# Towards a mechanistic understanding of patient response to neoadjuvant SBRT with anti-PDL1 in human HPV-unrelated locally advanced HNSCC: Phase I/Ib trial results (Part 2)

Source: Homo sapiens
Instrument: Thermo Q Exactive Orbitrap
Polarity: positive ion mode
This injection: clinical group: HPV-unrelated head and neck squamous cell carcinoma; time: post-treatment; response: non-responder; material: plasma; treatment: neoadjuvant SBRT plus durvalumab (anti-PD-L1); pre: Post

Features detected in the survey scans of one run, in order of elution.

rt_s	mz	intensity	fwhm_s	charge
162	803.539	1.9e3	4	-
162	673.814	1.9e3	6	-
162	142.991	1.5e3	6	-
162	268.263	1.4e3	5	-
163	758.569	3.3e5	36	1
163	782.568	1.9e5	23	1
163	786.600	1.6e5	32	1
163	810.600	1.4e5	34	1
163	784.584	1.4e5	34	1
163	760.583	1.3e5	32	1
163	780.551	9.9e4	26	1
163	703.574	8.8e4	36	1
163	139.988	5.9e4	77	-
163	568.339	5.1e4	4	1
163	102.091	4.0e4	16	-
163	731.605	2.4e4	29	1
163	834.598	2.1e4	19	1
163	215.983	2.0e4	37	-
163	794.605	2.0e4	18	1
163	675.543	1.5e4	20	1
163	813.683	1.5e4	33	-
163	590.321	1.4e4	4	1
163	174.957	1.2e4	40	-
163	729.590	1.1e4	28	1
163	438.378	1.0e4	10	1
163	526.430	9.9e3	9	-
163	494.323	8.7e3	4	-
163	208.015	8.6e3	45	-
163	399.308	8.3e3	8	1
163	350.326	8.1e3	9	-
163	772.584	8.0e3	17	-
163	794.565	8.0e3	7	-
163	689.558	7.7e3	23	-
163	785.647	7.5e3	5	-
163	811.665	7.2e3	9	-
163	757.621	6.9e3	9	-
163	157.988	6.2e3	31	-
163	837.618	5.2e3	8	-
163	94.065	4.7e3	4	-
163	770.600	4.4e3	7	-
163	816.586	4.4e3	21	1
163	487.360	4.4e3	7	-
163	790.621	4.3e3	3	-
163	774.598	4.0e3	8	-
163	483.407	3.7e3	8	-
163	890.539	3.4e3	7	-
163	356.285	2.7e3	3	-
163	781.052	2.6e3	10	-
163	178.949	2.5e3	26	-
163	108.081	2.4e3	18	-
163	858.596	2.3e3	5	-
163	225.196	2.1e3	4	-
163	836.668	2.1e3	7	-
163	849.559	2.0e3	7	-
163	125.000	2.0e3	7	-
163	857.585	1.9e3	4	-
163	254.248	1.6e3	7	-
163	394.352	1.3e4	9	-
163	217.979	1.1e4	36	-
163	443.334	8.4e3	7	-
163	799.668	5.3e3	19	1
163	798.599	3.8e3	7	-
163	377.326	3.6e3	8	-
163	333.300	2.8e3	9	-
163	658.509	2.7e3	3	-
163	767.541	2.4e3	6	-
163	723.541	2.1e3	7	-
163	333.334	2.0e3	5	-
163	764.521	1.9e3	5	-
163	326.378	1.8e3	3	-
163	770.060	1.7e3	5	-
164	864.521	3.1e3	9	-
164	185.007	2.2e3	5	-
164	174.128	2.1e3	8	-
164	821.529	2.1e3	4	-
164	863.512	1.5e3	4	-
164	795.067	4.8e3	9	-
164	793.591	1.8e3	3	-
165	697.525	3.8e3	11	-
165	340.393	2.4e3	11	-
165	742.537	2.0e3	3	-
165	575.413	1.9e3	4	-
165	90.091	1.7e3	9	-
165	139.087	1.6e3	6	-
165	105.953	5.4e4	4	-
165	223.988	2.7e4	36	-
165	181.014	2.5e4	68	-
165	132.531	2.4e4	38	-
165	216.981	1.3e4	36	-
165	796.582	7.7e3	9	-
165	570.457	6.1e3	4	1
165	122.924	5.4e3	3	-
165	133.530	5.1e3	18	-
165	91.504	3.5e3	4	-
165	133.033	3.2e3	9	-
165	112.519	3.2e3	4	-
165	136.062	2.8e3	26	-
165	212.201	2.2e3	6	-
165	188.978	2.1e3	8	-
165	119.089	2.0e3	15	-
165	820.490	1.9e3	4	-
166	185.983	2.0e4	62	-
166	104.107	1.3e4	3	-
166	186.981	1.2e4	43	-
166	482.404	1.2e4	7	-
166	355.281	1.1e4	7	-
166	79.990	7.1e3	3	-
166	219.976	3.9e3	18	-
166	400.764	1.8e3	8	-
166	138.102	1.8e3	4	-
166	213.983	1.4e3	5	-
166	111.020	8.7e4	47	-
166	131.533	5.9e4	42	-
166	112.018	3.3e4	28	-
166	184.985	3.2e4	48	-
166	468.308	3.1e4	7	-
166	226.012	1.8e4	63	1
166	454.292	1.5e4	6	1
166	85.084	1.1e4	23	-
166	210.127	6.2e3	52	-
166	784.077	5.8e3	3	-
166	753.559	5.6e3	8	-
166	476.274	4.3e3	7	-
166	527.434	4.2e3	3	-
166	132.032	4.1e3	7	-
166	182.022	3.8e3	6	-
166	395.356	3.7e3	7	-
166	107.070	3.3e3	24	-
166	226.951	3.2e3	4	-
166	821.587	2.7e3	11	-
166	98.919	2.6e3	8	-
166	807.633	2.1e3	13	-
166	182.154	1.6e3	4	-
167	490.290	6.7e3	6	1
167	224.988	2.9e3	11	-
167	470.314	1.5e3	2	-
168	337.167	9.1e3	2	-
168	120.025	5.0e3	7	-
168	91.006	4.4e3	4	-
168	166.989	1.7e3	6	-
168	214.253	1.2e3	6	-
168	333.334	1.7e3	3	-
169	141.983	2.3e4	74	-
169	140.986	1.4e4	36	-
169	789.618	1.3e4	33	-
169	769.593	1.1e4	27	-
169	480.308	1.0e4	6	1
169	156.991	9.4e3	33	-
169	469.311	7.2e3	6	-
169	482.360	4.5e3	12	-
169	199.015	3.7e3	30	-
169	178.991	2.9e3	29	-
169	354.337	2.5e3	4	-
169	195.993	2.2e3	11	-
169	783.069	2.2e3	4	-
169	182.985	1.8e3	10	-
169	84.081	1.9e5	22	-
169	84.064	1.1e5	24	-
169	81.045	1.1e5	3	-
169	140.082	9.3e4	4	-
169	113.071	7.9e4	3	-
169	111.519	7.7e4	37	-
169	207.017	1.2e4	49	-
169	700.572	1.0e4	6	-
169	132.035	8.2e3	19	-
169	766.573	5.7e3	15	-
169	90.507	5.4e3	2	-
169	79.990	5.1e3	7	-
169	722.554	4.5e3	5	-
169	502.290	3.7e3	6	-
169	814.624	3.5e3	4	-
169	123.941	3.5e3	6	-
169	797.623	3.4e3	4	-
169	797.083	3.2e3	32	-
169	250.177	3.0e3	6	-
169	531.407	2.7e3	7	-
169	138.102	2.6e3	2	-
169	127.087	2.6e3	7	-
169	87.092	2.5e3	12	-
169	135.066	1.9e3	3	-
169	326.378	1.8e3	3	-
169	677.551	1.8e3	4	-
169	248.170	1.7e3	6	-
169	311.256	1.7e3	4	-
169	155.118	1.7e3	4	-
169	182.962	1.3e3	2	-
170	269.226	1.5e5	3	1
170	102.066	2.5e4	28	-
170	110.071	6.2e3	3	-
170	553.389	2.7e3	4	-
170	817.590	1.6e3	6	-
171	300.633	1.9e3	5	-
171	185.007	1.4e3	7	-
171	544.339	1.5e5	5	1
171	566.321	3.4e4	5	1
171	783.633	2.1e3	3	-
171	226.035	1.8e3	10	-
171	214.180	1.4e3	3	-
172	256.263	2.3e4	2	1
172	840.509	2.7e3	7	-
